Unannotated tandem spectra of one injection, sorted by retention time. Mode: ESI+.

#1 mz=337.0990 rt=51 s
Big peaks (over 33%)	246.238; 175.079; 305.821; 321.310; 325.200; 275.119; 197.029; 293.174; 283.197; 292.129; 223.091; 319.906; 171.218
Mid-size peaks (8 to 33%)	207.795; 271.261

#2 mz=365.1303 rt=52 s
Big peaks (over 33%)	365.132
Mid-size peaks (8 to 33%)	323.085; 359.243; 252.094; 353.712; 162.128; 287.969; 323.221; 335.203
Small peaks (up to 8%)	261.184; 266.990; 187.803; 332.951

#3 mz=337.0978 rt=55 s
Big peaks (over 33%)	225.103; 114.970; 319.166; 227.129; 262.850; 335.261; 277.147; 333.202
Mid-size peaks (8 to 33%)	319.045; 334.293

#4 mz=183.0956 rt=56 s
Big peaks (over 33%)	183.098; 141.959; 181.084; 159.967; 176.948; 146.936; 98.961; 125.983
Mid-size peaks (8 to 33%)	139.961; 113.961; 115.980; 165.007; 113.931; 141.087; 163.108; 142.960; 94.051; 181.049; 143.843; 165.125; 114.958; 155.068; 115.884; 154.078; 95.972
Small peaks (up to 8%)	125.059

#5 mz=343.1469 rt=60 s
Big peaks (over 33%)	163.075; 234.090
Mid-size peaks (8 to 33%)	163.118; 325.081; 275.077; 209.079; 325.196; 164.078; 173.049; 183.096; 304.059; 267.149; 241.053; 178.932; 184.104; 200.095; 268.084
Small peaks (up to 8%)	233.189

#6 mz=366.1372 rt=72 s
Big peaks (over 33%)	366.135; 336.819; 235.056; 327.155; 350.258; 233.070; 323.107; 361.170; 183.104; 301.147; 319.717; 201.169; 360.187; 293.109
Mid-size peaks (8 to 33%)	289.796; 108.911

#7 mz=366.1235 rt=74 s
Big peaks (over 33%)	314.814; 324.167; 254.918; 321.103; 306.253; 262.879; 187.970

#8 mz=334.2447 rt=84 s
Big peaks (over 33%)	221.113; 206.949; 317.238; 158.001; 312.199; 268.231; 150.065; 317.146

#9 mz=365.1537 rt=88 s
Big peaks (over 33%)	197.161; 313.985; 204.076; 237.071; 362.245; 251.094; 327.134; 265.980; 303.223; 307.170; 297.237; 202.838; 324.149; 319.145; 327.001; 216.125; 251.166

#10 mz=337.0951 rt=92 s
Big peaks (over 33%)	325.907; 180.894; 251.150; 282.022; 287.068; 311.064; 128.985; 184.091; 260.011; 278.255; 258.915; 314.129; 114.093; 175.071; 315.104; 237.062; 312.987; 335.152; 313.206; 213.035; 136.922; 240.219
Mid-size peaks (8 to 33%)	280.024; 331.939

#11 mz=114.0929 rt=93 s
Big peaks (over 33%)	114.091
Mid-size peaks (8 to 33%)	83.149; 90.287; 97.672

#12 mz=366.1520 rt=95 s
Big peaks (over 33%)	326.306; 243.094; 264.955; 172.116; 223.127; 322.893; 280.117; 304.754; 322.046; 323.157; 309.806; 309.351; 313.206; 233.071; 363.333; 204.136; 303.144; 305.234; 253.018; 322.853; 125.164; 322.213

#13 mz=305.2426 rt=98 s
Big peaks (over 33%)	137.064; 287.126; 238.984; 303.192
Mid-size peaks (8 to 33%)	195.104; 259.082; 101.061; 280.004; 244.023; 219.167; 303.026; 303.085; 196.114

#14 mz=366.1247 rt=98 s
Big peaks (over 33%)	253.823; 188.874; 243.088; 136.971; 283.033; 139.005; 201.929; 168.175; 225.838; 257.134; 326.957; 349.272
Mid-size peaks (8 to 33%)	214.956

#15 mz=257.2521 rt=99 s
Big peaks (over 33%)	257.250; 115.084; 242.257; 255.131; 149.130; 103.071; 216.026; 254.950; 241.140; 133.086; 153.989; 213.058; 219.214; 237.223; 255.233; 227.063; 211.061
Mid-size peaks (8 to 33%)	163.078; 201.169; 215.196; 239.061; 147.110; 241.081; 242.120

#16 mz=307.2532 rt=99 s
Big peaks (over 33%)	193.930; 217.092; 222.955; 301.034; 84.021; 239.132; 248.141; 232.026; 290.888; 305.133; 265.016; 182.087; 226.955; 239.920; 249.038; 250.126
Mid-size peaks (8 to 33%)	289.129

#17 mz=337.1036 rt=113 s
Big peaks (over 33%)	337.105
Mid-size peaks (8 to 33%)	233.040; 318.195; 235.944; 205.138; 271.257; 307.005; 182.103
Small peaks (up to 8%)	229.854; 254.063; 212.091; 296.139; 250.999; 298.879; 333.954; 212.193; 271.001; 323.225; 331.221; 304.309; 311.110; 135.077; 216.017; 178.926; 233.821

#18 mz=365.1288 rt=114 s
Big peaks (over 33%)	365.134
Mid-size peaks (8 to 33%)	301.144; 201.873; 317.203; 151.098; 283.133; 251.128; 259.011
Small peaks (up to 8%)	114.089; 296.691; 302.998; 229.053; 265.023; 165.156; 342.251; 303.158; 341.177; 279.165; 361.197; 296.030; 257.722; 227.093; 239.742; 348.948

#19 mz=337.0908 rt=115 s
Big peaks (over 33%)	140.141; 122.974; 323.393; 246.085; 239.242; 250.032; 184.858; 254.016; 323.157; 253.014; 335.108; 272.840; 218.884; 314.137; 315.160; 297.092; 264.003; 221.113; 279.132; 293.038; 227.954; 225.103; 255.866
Mid-size peaks (8 to 33%)	299.106; 244.953

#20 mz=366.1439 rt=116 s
Big peaks (over 33%)	366.139; 161.124; 202.932; 301.351; 178.985
Mid-size peaks (8 to 33%)	230.978; 201.118; 299.833; 277.780; 284.155; 303.043; 295.937; 357.213; 301.140; 330.146; 302.787; 307.096; 245.932

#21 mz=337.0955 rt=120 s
Big peaks (over 33%)	111.128; 321.792; 328.150; 335.182; 177.924; 169.087; 156.860; 248.000; 239.046; 263.202; 279.272; 280.954; 303.130; 333.813
Mid-size peaks (8 to 33%)	335.145; 161.865

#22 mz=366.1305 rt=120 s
Big peaks (over 33%)	281.161; 266.971; 361.015; 303.144; 362.662; 303.036; 302.036; 344.224; 324.171

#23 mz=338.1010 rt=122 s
Big peaks (over 33%)	338.105; 225.103
Mid-size peaks (8 to 33%)	193.182; 286.108; 227.030; 303.047; 311.163; 291.038; 320.889; 315.832; 319.312; 228.842; 184.029; 281.201; 334.333; 317.685

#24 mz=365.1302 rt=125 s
Big peaks (over 33%)	156.972; 243.091; 320.800; 323.232; 363.178; 327.836; 304.855; 305.230; 306.110; 307.086; 321.107; 341.169; 360.750

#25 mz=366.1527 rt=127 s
Big peaks (over 33%)	319.027; 225.958; 313.932; 128.998; 322.085; 243.091; 341.221; 350.262; 337.218; 285.129; 338.026; 361.658; 195.123; 280.870; 364.232; 239.233; 189.008; 296.064; 161.162
Mid-size peaks (8 to 33%)	211.232; 323.229

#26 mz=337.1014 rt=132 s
Big peaks (over 33%)	337.105
Mid-size peaks (8 to 33%)	198.076; 232.078; 196.047; 198.990; 252.838; 335.227; 216.268
Small peaks (up to 8%)	120.082; 160.838; 218.161; 331.214; 105.035; 150.898; 195.118; 263.215; 239.236; 251.131; 294.720; 301.970; 207.004; 311.065; 315.843; 246.926; 223.101; 321.317; 174.863; 231.109

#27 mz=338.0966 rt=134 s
Big peaks (over 33%)	336.192; 79.938; 149.028; 241.956; 225.112; 278.909; 202.855

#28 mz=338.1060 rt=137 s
Big peaks (over 33%)	338.107
Mid-size peaks (8 to 33%)	298.174; 319.674; 151.093; 263.935; 282.076; 151.020; 291.275; 225.106; 117.876; 267.052; 273.123; 278.896; 280.884; 334.111; 281.842
Small peaks (up to 8%)	287.173

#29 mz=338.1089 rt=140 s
Big peaks (over 33%)	338.108; 335.272; 297.044; 260.869; 105.034; 181.089; 247.912; 301.185; 336.205; 316.186
Mid-size peaks (8 to 33%)	209.180; 293.174; 321.167; 299.054; 311.187; 321.056; 325.390; 296.129; 332.682; 231.063

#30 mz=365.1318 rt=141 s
Big peaks (over 33%)	365.136
Mid-size peaks (8 to 33%)	203.065; 220.749; 362.264; 183.039; 251.087
Small peaks (up to 8%)	287.993; 317.071; 336.849; 313.245; 272.173; 352.796; 363.310; 327.926; 240.013; 283.133; 306.284; 217.931; 311.043; 345.270; 306.250; 357.108; 209.897; 360.183; 308.238; 232.931; 347.310; 332.091

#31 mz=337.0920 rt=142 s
Big peaks (over 33%)	335.218; 227.006; 312.091; 225.064; 280.917; 248.941; 335.185

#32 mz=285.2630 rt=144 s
Big peaks (over 33%)	257.251; 191.061; 269.272; 243.227; 255.061; 283.267; 103.071; 107.086; 175.904; 283.157; 182.781; 265.273; 264.913; 199.060; 267.257
Mid-size peaks (8 to 33%)	189.085

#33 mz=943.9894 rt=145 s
Big peaks (over 33%)	943.978; 318.654
Mid-size peaks (8 to 33%)	634.271; 862.561; 681.672; 899.333; 702.780; 575.842; 775.122; 929.643; 561.075
Small peaks (up to 8%)	699.691; 110.020

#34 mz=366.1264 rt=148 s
Big peaks (over 33%)	279.155; 211.018; 251.125; 285.092; 300.133; 322.689; 282.046; 150.942; 348.201; 274.898; 219.161; 278.132; 281.177; 345.140; 165.025; 270.949; 256.885
Mid-size peaks (8 to 33%)	190.915; 215.792; 347.885

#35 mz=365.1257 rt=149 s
Big peaks (over 33%)	184.123; 320.159; 363.284; 321.053; 252.072; 265.207; 280.167; 209.108; 252.996; 288.848; 290.020; 319.152; 248.950; 168.999; 276.948; 312.108; 341.110; 204.859; 305.146; 212.846; 251.128; 354.375; 237.016; 257.256; 303.019
Mid-size peaks (8 to 33%)	360.384; 177.070; 340.838

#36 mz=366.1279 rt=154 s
Big peaks (over 33%)	189.022; 309.221; 229.011; 364.324; 215.847; 340.332; 267.052; 309.974; 316.034; 331.229; 293.099; 338.180; 283.807; 364.252; 330.280; 113.132; 341.236
Mid-size peaks (8 to 33%)	353.173; 332.327; 358.723

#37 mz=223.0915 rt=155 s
Big peaks (over 33%)	223.094; 200.092; 179.121
Mid-size peaks (8 to 33%)	160.990; 221.084; 214.102; 152.995; 174.022; 209.013; 204.924; 169.098; 141.963; 212.948; 164.027; 83.019; 182.991; 119.089
Small peaks (up to 8%)	135.114

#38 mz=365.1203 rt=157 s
Big peaks (over 33%)	361.253; 161.101; 324.156; 341.243; 134.857; 301.154; 229.047; 145.013; 167.072; 360.184; 304.045; 234.187

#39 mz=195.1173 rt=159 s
Big peaks (over 33%)	193.081; 189.131; 151.096; 180.057; 133.113; 133.086; 135.054; 123.042
Mid-size peaks (8 to 33%)	167.118

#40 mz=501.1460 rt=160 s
Big peaks (over 33%)	299.099; 299.068; 483.156; 339.095; 341.022; 435.947; 340.258; 398.883; 299.151; 141.049; 284.058; 342.192; 295.191; 389.015; 307.693; 297.113; 146.994; 349.145; 372.011; 304.163; 444.110; 298.318; 201.084
Mid-size peaks (8 to 33%)	121.063; 356.307; 370.087

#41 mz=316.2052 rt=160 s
Big peaks (over 33%)	150.087; 203.025; 209.088; 105.033; 149.055; 263.079; 150.060; 179.038; 197.083; 187.000; 280.177; 281.094; 133.047; 146.999

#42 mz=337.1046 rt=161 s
Big peaks (over 33%)	337.106
Mid-size peaks (8 to 33%)	190.206; 118.853; 298.074; 242.130; 309.077; 158.089; 226.137; 318.174; 281.074; 291.085; 301.206
Small peaks (up to 8%)	335.105

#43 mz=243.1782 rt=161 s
Big peaks (over 33%)	243.181; 241.106; 201.034; 201.135; 174.937; 182.055; 241.078; 197.024; 186.964; 197.180
Mid-size peaks (8 to 33%)	149.094; 226.191; 136.889; 198.140; 202.954; 227.129; 241.226; 207.104; 143.106; 178.937; 226.047; 241.139; 218.063; 223.089; 171.031; 204.124; 226.215

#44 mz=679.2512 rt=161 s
Big peaks (over 33%)	365.128; 447.139; 301.013; 383.126; 616.151
Mid-size peaks (8 to 33%)	333.042; 522.003; 422.980; 207.167; 612.200; 291.078; 329.189; 561.102; 619.614; 677.245; 294.050; 600.135; 339.139; 371.079; 382.219; 333.173; 199.094; 337.097; 579.137; 358.674; 441.534; 362.999; 426.993

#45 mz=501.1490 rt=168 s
Big peaks (over 33%)	499.172; 357.051; 227.105; 177.038; 315.136; 445.029; 337.123; 377.092; 271.113; 163.060; 268.113; 367.789; 245.131; 439.070; 222.988; 244.075; 275.153; 482.692; 267.153; 338.000; 391.044; 468.133; 193.066; 341.096; 225.148; 283.157; 379.453; 176.901

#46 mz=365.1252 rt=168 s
Big peaks (over 33%)	167.072; 298.157; 154.090; 204.056; 344.748; 305.084; 239.936; 298.092; 179.001; 241.891; 261.072; 211.055; 223.074; 321.010; 341.144; 219.152; 168.074; 251.078; 321.167; 363.288; 167.092; 314.126; 331.163; 342.258; 299.107; 363.234; 253.103; 286.135

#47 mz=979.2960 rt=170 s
Big peaks (over 33%)	501.161; 335.065
Mid-size peaks (8 to 33%)	502.175; 922.151; 331.080; 387.929; 411.116; 691.466; 893.190; 198.090; 279.155; 395.255; 963.313; 348.161; 555.746; 271.202; 649.134; 199.058; 252.104; 279.298; 585.102; 326.947; 625.081; 503.160; 600.234; 551.195; 630.147; 517.154

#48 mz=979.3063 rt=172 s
Big peaks (over 33%)	501.160
Mid-size peaks (8 to 33%)	502.158; 301.148; 269.030; 273.096; 204.056; 128.071; 185.083; 499.221; 230.066; 498.152; 498.212; 309.036; 586.142; 502.236; 503.150; 320.031; 753.252; 273.034; 270.756; 553.070; 271.097; 317.082; 112.844; 463.228; 799.268; 371.137; 542.269

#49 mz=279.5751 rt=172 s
Big peaks (over 33%)	259.063
Mid-size peaks (8 to 33%)	223.053; 251.078; 107.051; 237.077; 263.093; 155.068; 249.007; 141.092; 277.077; 205.044; 240.124; 122.994; 218.078; 268.070; 224.092; 108.954; 187.073; 241.112; 212.855; 264.089; 252.088; 254.118; 154.979; 133.028; 187.002; 263.047; 120.080

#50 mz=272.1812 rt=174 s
Big peaks (over 33%)	272.185; 165.097; 247.026; 250.107; 218.063
Mid-size peaks (8 to 33%)	159.079; 217.978; 221.110; 237.074; 117.067; 143.965; 235.144; 217.188; 257.141; 257.118; 239.135; 206.185; 253.141; 250.082

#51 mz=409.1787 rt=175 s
Big peaks (over 33%)	409.182
Mid-size peaks (8 to 33%)	251.099; 211.124; 265.094; 367.217; 190.090; 387.059; 330.848; 270.848; 403.052; 199.977; 227.093; 250.063; 249.095; 333.013; 136.062; 139.172; 193.085; 209.080; 278.162; 383.278; 354.165; 371.954; 155.999; 318.256; 181.223; 392.174; 407.202

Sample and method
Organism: Homo sapiens
Mass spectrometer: maXis
Method: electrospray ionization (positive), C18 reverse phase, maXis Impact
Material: skin swab
Clinical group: healthy
Extract: ethanol-water (1:1)
Dataset: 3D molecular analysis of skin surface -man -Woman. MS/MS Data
